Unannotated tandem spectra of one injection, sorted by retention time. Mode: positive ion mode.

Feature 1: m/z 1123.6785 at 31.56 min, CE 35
Product m/z	rel_int
994.5349	74
1037.6002	42
1065.5471	999
1105.6140	233

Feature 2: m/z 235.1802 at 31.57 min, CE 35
Product m/z	rel_int
86.0474	999
87.0558	58

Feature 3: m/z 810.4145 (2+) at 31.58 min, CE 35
Product m/z	rel_int
665.7855	60
666.4752	106
680.0706	532
681.0699	56
722.5779	119
736.5822	999
737.4244	145
788.3070	179
793.2742	53
994.4226	51
1065.4473	86
1066.4736	41
1164.5005	218
1165.4871	101
1221.4203	86
1222.5393	52

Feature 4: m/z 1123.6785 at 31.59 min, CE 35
Product m/z	rel_int
994.5215	66
1037.6240	44
1065.5734	999
1105.6132	240

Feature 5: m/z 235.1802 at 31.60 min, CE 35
Product m/z	rel_int
86.0338	999
86.9967	53

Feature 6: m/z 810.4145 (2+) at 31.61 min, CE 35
Product m/z	rel_int
666.0403	145
679.8664	345
680.5903	254
722.3870	102
723.0062	44
727.7101	67
736.5458	999
737.3962	150
787.8686	100
788.5648	82
793.4618	67
1065.3779	76
1164.5070	168
1165.4692	114
1221.4800	88
1222.5834	49

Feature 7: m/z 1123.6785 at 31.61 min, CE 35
Product m/z	rel_int
994.5275	74
1037.5840	45
1065.5448	999
1105.6541	238

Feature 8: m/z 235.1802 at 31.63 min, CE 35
Product m/z	rel_int
86.0377	999
87.0531	54

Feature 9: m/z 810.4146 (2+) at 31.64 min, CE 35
Product m/z	rel_int
666.1646	142
680.0231	481
681.0126	76
722.5734	147
727.6901	44
736.6951	999
788.0969	161
793.3516	60
1065.4077	68
1066.4368	47
1164.5120	188
1165.5702	99
1221.5529	92
1222.5754	44

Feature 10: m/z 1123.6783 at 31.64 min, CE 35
Product m/z	rel_int
994.5170	73
1037.5637	41
1065.5593	999
1105.6046	251

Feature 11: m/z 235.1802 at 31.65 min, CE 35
Product m/z	rel_int
86.0312	999
87.0237	53

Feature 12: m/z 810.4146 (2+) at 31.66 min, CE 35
Product m/z	rel_int
666.0917	187
680.0237	865
680.9797	124
722.3541	115
723.0672	164
728.0343	65
736.2971	999
737.0153	900
787.8160	175
788.5883	150
793.2178	127
794.1047	63
994.3653	74
1065.4122	133
1066.4956	78
1164.4167	312
1165.4945	193
1166.4843	54
1221.5509	158
1222.5840	97

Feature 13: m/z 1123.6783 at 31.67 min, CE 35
Product m/z	rel_int
994.5399	68
1065.5610	999
1105.5991	228

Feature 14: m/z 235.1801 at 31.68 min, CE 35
Product m/z	rel_int
86.0280	999
87.1290	50

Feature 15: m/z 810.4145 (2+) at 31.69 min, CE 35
Product m/z	rel_int
308.0832	43
666.0696	266
666.9667	50
680.0240	891
680.9807	162
722.4254	105
723.1158	114
728.0098	81
736.2624	999
737.0060	910
788.0657	249
788.8793	47
792.7466	50
793.5960	105
994.4221	74
1065.3936	136
1066.4456	78
1164.4543	330
1165.5083	181
1166.5762	44
1221.5048	165
1222.5277	97

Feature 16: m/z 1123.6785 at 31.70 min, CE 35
Product m/z	rel_int
994.5367	73
1037.6346	41
1065.5532	999
1105.6112	247

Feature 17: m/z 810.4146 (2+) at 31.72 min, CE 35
Product m/z	rel_int
308.2357	45
456.2100	40
666.1182	250
679.8937	572
680.5100	371
722.3674	131
722.9894	173
727.6851	86
736.3431	999
737.0737	815
788.0945	272
788.9852	45
792.8057	57
793.7014	157
994.3291	67
1065.4188	137
1066.4829	72
1164.4778	323
1165.5084	177
1166.5220	59
1221.5891	157
1222.5985	87

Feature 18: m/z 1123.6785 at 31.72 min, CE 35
Product m/z	rel_int
994.5255	66
1037.6278	45
1065.5253	999
1105.5728	241

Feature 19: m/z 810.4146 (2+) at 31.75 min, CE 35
Product m/z	rel_int
666.1225	153
679.8801	365
680.5320	266
722.5391	120
727.6665	57
736.5462	999
737.4667	145
787.8445	93
788.5562	74
793.1288	73
1065.4254	84
1066.3942	48
1164.4736	205
1165.4896	113
1221.4481	85
1222.4331	56

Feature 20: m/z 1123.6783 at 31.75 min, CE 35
Product m/z	rel_int
994.5254	79
1037.6078	40
1065.5654	999
1105.6233	244

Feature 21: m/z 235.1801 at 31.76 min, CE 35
Product m/z	rel_int
85.9865	999
87.0842	52

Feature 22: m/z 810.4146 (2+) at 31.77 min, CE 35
Product m/z	rel_int
665.9337	110
666.5966	69
679.7665	272
680.5093	291
722.5908	132
736.5449	999
737.4178	138
788.0788	162
793.6684	45
1065.3555	85
1164.5210	185
1165.4968	99
1221.4845	82
1222.5763	49

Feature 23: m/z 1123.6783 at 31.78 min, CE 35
Product m/z	rel_int
994.5425	67
1037.5703	47
1065.6078	999
1105.5798	253

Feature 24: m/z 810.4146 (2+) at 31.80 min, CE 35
Product m/z	rel_int
665.8540	94
666.5593	72
679.8749	377
680.5889	263
722.5615	131
736.5685	999
737.4573	163
788.0793	143
793.6450	78
994.4175	55
1065.4055	82
1066.4563	49
1164.5082	186
1165.5425	126
1221.5969	84
1222.5007	47

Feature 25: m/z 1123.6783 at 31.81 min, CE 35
Product m/z	rel_int
994.5775	76
1037.5562	40
1065.6012	999
1105.6050	242

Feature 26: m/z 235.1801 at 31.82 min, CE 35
Product m/z	rel_int
85.9965	999
87.0030	56

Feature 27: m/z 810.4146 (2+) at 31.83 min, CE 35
Product m/z	rel_int
666.0516	228
666.9522	48
679.7803	470
680.5651	467
722.6311	191
727.7304	73
736.3931	999
737.0429	709
787.8034	128
788.5131	181
793.5677	110
994.3707	55
1065.4755	151
1066.4805	53
1163.9436	46
1164.5458	272
1165.5242	180
1166.5894	48
1221.4869	120
1222.6002	91

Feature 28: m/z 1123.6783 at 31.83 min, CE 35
Product m/z	rel_int
994.5695	79
1037.5839	45
1065.5997	999
1105.5885	237

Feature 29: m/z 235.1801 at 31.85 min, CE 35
Product m/z	rel_int
86.0670	999
87.0367	50

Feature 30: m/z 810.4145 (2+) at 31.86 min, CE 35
Product m/z	rel_int
666.0439	124
680.0517	501
680.9180	67
722.3821	84
723.0458	82
736.5235	999
737.4572	154
787.8354	99
788.6028	88
793.0844	53
994.3860	40
1065.4540	93
1066.4514	45
1164.4706	193
1165.5126	123
1221.5029	76
1222.5032	53

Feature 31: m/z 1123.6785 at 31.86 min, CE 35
Product m/z	rel_int
994.5559	76
1037.6035	42
1065.5500	999
1105.6005	239

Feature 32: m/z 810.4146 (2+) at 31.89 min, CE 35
Product m/z	rel_int
308.2638	43
666.1099	234
680.0312	745
681.0034	126
722.3591	117
723.1792	129
727.6733	69
736.3612	999
737.0583	728
787.7892	138
788.5540	145
792.8653	58
793.6430	89
994.4233	70
1065.4261	143
1066.4186	58
1164.4500	278
1165.5239	167
1166.5267	54
1221.4950	120
1222.4927	87

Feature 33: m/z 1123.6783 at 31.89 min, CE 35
Product m/z	rel_int
994.5571	80
1037.5443	44
1065.5846	999
1105.5798	242

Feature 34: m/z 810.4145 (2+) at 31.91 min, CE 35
Product m/z	rel_int
308.2042	41
666.0851	204
666.9567	47
679.8184	506
680.5491	418
722.5914	186
723.5056	56
728.1884	66
736.3883	999
737.0209	710
787.8644	142
788.6558	155
793.2633	158
794.2789	47
994.4089	61
1065.3662	135
1066.4275	63
1164.4786	311
1165.5134	201
1166.6146	49
1221.6338	116
1222.5249	73

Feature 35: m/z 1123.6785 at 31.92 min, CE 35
Product m/z	rel_int
994.5040	76
1065.6202	999
1105.5779	233

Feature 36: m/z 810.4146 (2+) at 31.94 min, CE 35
Product m/z	rel_int
665.7358	91
666.5073	68
679.7750	297
680.3969	203
681.0477	63
722.6061	107
727.8277	59
736.5806	999
737.5172	134
788.0853	139
793.6580	54
994.3975	49
1065.5048	93
1164.4882	204
1165.5282	129
1221.4978	62
1222.4836	60

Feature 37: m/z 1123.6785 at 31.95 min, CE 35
Product m/z	rel_int
994.5343	65
1037.5627	42
1065.5535	999
1105.5815	239

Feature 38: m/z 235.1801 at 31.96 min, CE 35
Product m/z	rel_int
86.0242	999
86.9985	51

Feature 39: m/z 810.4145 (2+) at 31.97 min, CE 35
Product m/z	rel_int
665.8607	86
666.5803	77
680.0081	470
680.9875	81
722.4061	74
723.0640	77
736.5710	999
737.4733	98
788.0535	150
793.6494	43
1065.3960	75
1066.4440	42
1164.4728	185
1165.4990	104
1221.4854	70
1222.6013	50

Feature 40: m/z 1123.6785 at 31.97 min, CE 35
Product m/z	rel_int
994.5215	77
1065.5424	999
1105.6039	239

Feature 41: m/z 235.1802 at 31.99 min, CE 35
Product m/z	rel_int
86.0074	999
87.0450	50

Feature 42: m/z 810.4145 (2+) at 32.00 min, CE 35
Product m/z	rel_int
308.2697	42
666.1174	211
679.7991	420
680.4875	440
722.5832	182
727.7164	68
736.3763	999
737.0569	732
788.1257	243
789.0084	43
793.1459	88
793.9761	52
994.3784	50
1065.4347	134
1066.4200	70
1164.5143	286
1165.4843	147
1166.5283	50
1221.4677	118
1222.5498	90

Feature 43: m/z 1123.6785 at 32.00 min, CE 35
Product m/z	rel_int
994.5427	81
1037.5740	43
1065.5402	999
1105.6206	239

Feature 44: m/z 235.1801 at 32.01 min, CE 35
Product m/z	rel_int
86.0200	999
87.1324	53

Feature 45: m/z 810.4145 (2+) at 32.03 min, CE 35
Product m/z	rel_int
308.2335	43
665.8745	107
666.5595	106
680.0157	736
680.9346	99
722.5949	193
723.6475	50
728.0817	80
736.3786	999
737.0444	713
788.1063	252
789.0213	52
793.5038	102
994.4341	82
1065.3928	122
1066.4336	60
1164.5244	287
1165.4835	170
1166.6229	52
1221.5371	123
1222.4940	68

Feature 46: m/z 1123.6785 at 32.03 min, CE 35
Product m/z	rel_int
994.5085	72
1065.5417	999
1105.6045	243

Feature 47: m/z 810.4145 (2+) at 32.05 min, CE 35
Product m/z	rel_int
666.0204	128
680.0239	517
681.0020	72
722.3563	81
723.0435	79
736.5412	999
737.4995	119
788.0418	160
793.1324	51
994.4092	46
1065.3940	72
1066.4683	47
1164.4255	190
1165.5557	109
1166.5201	40
1221.5094	69
1222.4844	50

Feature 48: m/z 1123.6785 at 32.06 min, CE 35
Product m/z	rel_int
994.5200	65
1037.5479	41
1065.5796	999
1105.5653	236

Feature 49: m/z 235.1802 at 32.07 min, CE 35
Product m/z	rel_int
86.0511	999
87.0099	52

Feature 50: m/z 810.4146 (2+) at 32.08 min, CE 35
Product m/z	rel_int
308.1989	44
665.8087	110
666.5011	140
680.0179	783
680.9266	122
722.4683	152
723.0899	112
727.6153	82
736.3458	999
737.0375	755
787.8350	159
788.6323	127
793.3436	169
994.3530	81
1065.4000	126
1066.5077	59
1164.4492	287
1165.4763	179
1166.5785	59
1221.5472	127
1222.5487	85

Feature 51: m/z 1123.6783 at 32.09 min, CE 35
Product m/z	rel_int
994.5679	76
1037.6143	43
1065.5491	999
1105.5840	244

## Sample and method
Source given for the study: Cucurbita maxima
Instrument: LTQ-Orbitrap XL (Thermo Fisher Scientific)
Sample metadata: organism: Cucurbita maxima; treatment: boiled; isolate: KDRI2022_SE67_CM0001
Data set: LC-MS analysis of boiled squash
Accession: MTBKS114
